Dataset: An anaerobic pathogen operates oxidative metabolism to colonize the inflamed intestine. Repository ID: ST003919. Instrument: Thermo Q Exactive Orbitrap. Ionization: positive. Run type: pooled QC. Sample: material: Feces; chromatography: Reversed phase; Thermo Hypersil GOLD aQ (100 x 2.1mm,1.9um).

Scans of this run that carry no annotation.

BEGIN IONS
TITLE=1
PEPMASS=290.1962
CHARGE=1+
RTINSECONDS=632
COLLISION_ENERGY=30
57.5762 51
79.6751 49
79.7904 47
84.3149 51
95.6359 48
97.7989 48
111.7468 59
211.0973 100
END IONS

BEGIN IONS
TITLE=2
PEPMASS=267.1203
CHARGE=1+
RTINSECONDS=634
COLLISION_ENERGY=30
267.1205 100
267.2072 1
END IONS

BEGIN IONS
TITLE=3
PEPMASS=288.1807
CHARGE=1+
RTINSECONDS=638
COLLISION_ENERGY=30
201.9121 60
211.2394 100
END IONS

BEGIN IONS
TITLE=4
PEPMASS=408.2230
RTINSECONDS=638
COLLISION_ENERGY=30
70.0652 42
83.0485 37
86.0966 56
87.0443 100
99.9842 38
291.1928 32
368.2683 42
END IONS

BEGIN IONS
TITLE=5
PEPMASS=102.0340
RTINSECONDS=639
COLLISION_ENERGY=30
56.9650 100
57.0701 33
60.0445 73
60.0809 70
70.0126 71
74.0599 42
74.0963 74
78.9975 27
79.0183 54
97.0077 77
END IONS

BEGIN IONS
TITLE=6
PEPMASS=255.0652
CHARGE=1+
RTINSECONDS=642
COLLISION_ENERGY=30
255.0023 1
255.0652 100
255.1154 1
END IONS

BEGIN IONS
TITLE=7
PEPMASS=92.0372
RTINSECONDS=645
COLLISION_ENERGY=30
52.0185 100
73.7457 50
89.0025 99
END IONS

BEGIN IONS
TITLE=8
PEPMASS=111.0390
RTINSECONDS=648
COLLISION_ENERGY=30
59.0891 14
78.9993 28
83.0498 13
88.0047 100
101.1372 15
END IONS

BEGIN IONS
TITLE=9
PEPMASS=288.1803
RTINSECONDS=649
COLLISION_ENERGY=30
50.0016 92
71.1306 90
76.1866 81
81.9229 100
220.9521 95
END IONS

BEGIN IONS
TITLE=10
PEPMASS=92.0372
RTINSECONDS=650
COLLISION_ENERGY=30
52.0185 90
55.7090 35
72.6839 41
89.0024 100
END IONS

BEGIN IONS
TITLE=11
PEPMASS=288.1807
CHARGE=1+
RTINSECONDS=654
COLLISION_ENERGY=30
74.7820 92
140.8690 100
END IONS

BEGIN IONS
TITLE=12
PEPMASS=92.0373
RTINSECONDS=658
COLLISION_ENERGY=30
50.0849 47
52.0185 100
67.7783 49
78.2322 51
89.0022 85
END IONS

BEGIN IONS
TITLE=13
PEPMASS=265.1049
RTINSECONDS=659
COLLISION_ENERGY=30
59.0494 5
265.1049 100
END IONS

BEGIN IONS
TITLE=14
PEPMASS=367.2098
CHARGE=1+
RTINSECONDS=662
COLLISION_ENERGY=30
84.0812 2
86.0970 2
143.1468 1
287.0554 3
327.1555 2
367.2093 100
END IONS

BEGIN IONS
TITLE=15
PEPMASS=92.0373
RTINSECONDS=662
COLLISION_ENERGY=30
52.0186 89
66.7886 35
79.9970 44
89.0023 100
END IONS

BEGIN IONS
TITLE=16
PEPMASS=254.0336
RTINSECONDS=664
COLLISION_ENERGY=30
118.0412 75
137.0232 100
142.0181 35
END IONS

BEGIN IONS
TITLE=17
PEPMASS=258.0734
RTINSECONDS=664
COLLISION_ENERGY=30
68.8931 1
90.0659 1
98.0008 1
145.0983 1
177.1300 1
200.0783 1
202.0840 1
230.0791 1
232.2776 1
258.0738 100
END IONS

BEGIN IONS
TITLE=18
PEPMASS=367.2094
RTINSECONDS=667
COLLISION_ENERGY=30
73.0283 1
86.0967 1
276.1152 1
347.0283 1
349.1956 2
367.2095 100
END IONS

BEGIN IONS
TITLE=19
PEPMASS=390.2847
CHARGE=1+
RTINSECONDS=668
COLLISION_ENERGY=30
68.0425 51
212.8056 85
291.1963 100
362.3794 62
390.2862 95
END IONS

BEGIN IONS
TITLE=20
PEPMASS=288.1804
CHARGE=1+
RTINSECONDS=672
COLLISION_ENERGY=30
94.9206 71
225.1801 93
257.0811 100
END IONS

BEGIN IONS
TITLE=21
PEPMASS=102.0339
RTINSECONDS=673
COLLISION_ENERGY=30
56.9651 100
58.0656 30
60.0447 58
60.0810 57
60.9867 29
70.0127 60
74.0600 48
74.0965 55
78.9975 51
79.0182 48
97.0079 74
END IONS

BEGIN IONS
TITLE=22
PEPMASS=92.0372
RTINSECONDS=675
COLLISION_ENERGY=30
52.0184 100
89.0023 89
END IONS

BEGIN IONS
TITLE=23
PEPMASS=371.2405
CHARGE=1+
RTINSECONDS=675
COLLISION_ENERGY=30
67.9078 1
86.0968 1
153.0528 1
371.2404 100
END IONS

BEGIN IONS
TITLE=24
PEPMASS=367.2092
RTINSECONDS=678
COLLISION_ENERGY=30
59.9514 2
70.0650 2
147.1006 2
349.1983 3
367.2097 100
END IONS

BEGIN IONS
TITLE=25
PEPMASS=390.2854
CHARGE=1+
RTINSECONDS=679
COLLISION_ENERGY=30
58.0533 51
76.9478 45
86.0965 57
126.0216 73
137.0596 100
144.8256 45
150.8776 50
179.1066 63
246.3101 50
250.7874 44
372.1826 52
END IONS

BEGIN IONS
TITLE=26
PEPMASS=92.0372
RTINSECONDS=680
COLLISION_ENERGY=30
50.9185 42
52.0186 93
65.9856 40
89.0024 100
END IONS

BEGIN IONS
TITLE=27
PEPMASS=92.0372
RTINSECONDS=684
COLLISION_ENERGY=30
52.0187 100
77.4284 39
79.9968 55
84.2082 38
89.0022 100
END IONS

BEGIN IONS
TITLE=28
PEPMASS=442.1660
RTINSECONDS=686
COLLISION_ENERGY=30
72.0808 2
145.0285 22
146.0318 13
177.0547 100
178.0581 67
248.1255 2
249.1312 3
265.1547 27
266.1579 43
291.1341 3
292.1371 5
END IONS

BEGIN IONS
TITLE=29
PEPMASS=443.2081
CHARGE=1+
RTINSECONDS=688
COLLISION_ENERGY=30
70.0651 3
72.0806 3
86.0965 3
145.0284 24
146.0320 17
147.0341 8
177.0548 100
178.0581 94
179.0600 61
249.1314 2
250.1347 3
265.1549 30
266.1581 43
267.1607 48
292.1368 6
293.1402 6
443.2070 32
END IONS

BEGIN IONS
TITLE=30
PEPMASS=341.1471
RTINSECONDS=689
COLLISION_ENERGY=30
217.0716 26
341.1474 100
END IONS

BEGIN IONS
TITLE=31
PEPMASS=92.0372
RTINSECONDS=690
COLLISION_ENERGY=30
50.5417 37
52.0185 100
62.6244 39
69.6062 41
89.0021 90
END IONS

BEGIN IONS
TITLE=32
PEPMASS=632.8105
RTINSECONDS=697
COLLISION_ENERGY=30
126.0221 23
148.0040 35
208.0641 11
209.1328 13
227.1434 14
319.2419 22
320.2461 12
337.2523 53
338.2565 26
339.2596 11
395.2559 22
462.2676 100
463.2711 51
464.2694 45
465.2676 17
466.2688 7
480.2777 36
481.2869 16
482.2802 20
483.2828 8
484.2463 18
498.2888 61
499.2931 28
500.2897 28
501.2903 13
502.2569 17
516.3008 23
517.3008 11
518.3007 15
520.2710 61
521.2711 12
533.3268 25
534.3270 17
535.3273 20
538.2814 13
618.2353 13
END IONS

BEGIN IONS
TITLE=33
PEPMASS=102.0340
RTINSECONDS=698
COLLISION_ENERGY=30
56.9652 87
58.0654 49
60.0447 87
60.0811 78
63.9121 27
70.0127 88
72.0810 25
74.0600 59
74.0965 85
78.9973 41
79.0182 89
97.0080 100
END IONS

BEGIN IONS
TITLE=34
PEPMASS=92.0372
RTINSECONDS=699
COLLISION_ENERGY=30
52.0186 100
60.9580 28
67.9494 31
89.0025 62
END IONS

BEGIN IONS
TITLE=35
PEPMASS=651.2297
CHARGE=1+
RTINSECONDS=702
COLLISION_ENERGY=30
70.0651 2
72.0807 3
86.0967 8
110.0711 4
120.0806 3
264.1228 3
405.2019 2
500.2123 3
518.2207 9
536.1413 2
536.2360 100
536.3326 2
554.2471 2
END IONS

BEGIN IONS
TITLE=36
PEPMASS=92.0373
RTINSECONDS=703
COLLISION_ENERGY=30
50.0384 44
52.0187 100
54.0715 43
89.0027 85
END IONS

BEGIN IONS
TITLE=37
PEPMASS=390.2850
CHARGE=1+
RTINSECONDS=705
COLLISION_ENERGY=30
129.1495 29
130.0500 100
372.1136 52
END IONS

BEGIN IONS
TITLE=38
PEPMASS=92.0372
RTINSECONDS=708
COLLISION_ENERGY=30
52.0186 100
59.1915 38
61.7012 23
63.9189 28
66.2026 26
84.8367 26
89.0024 84
END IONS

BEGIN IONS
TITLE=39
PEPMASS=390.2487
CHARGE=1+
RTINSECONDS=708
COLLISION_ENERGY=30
58.1151 78
59.5388 89
188.1924 100
296.6628 93
366.7687 80
END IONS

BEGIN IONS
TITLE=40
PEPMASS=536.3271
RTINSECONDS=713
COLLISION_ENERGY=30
86.0970 7
126.0220 13
128.0177 36
164.1128 6
229.9202 6
320.2426 8
338.2570 24
465.2675 59
481.2784 9
483.2809 100
501.2922 18
511.4169 6
518.2224 10
END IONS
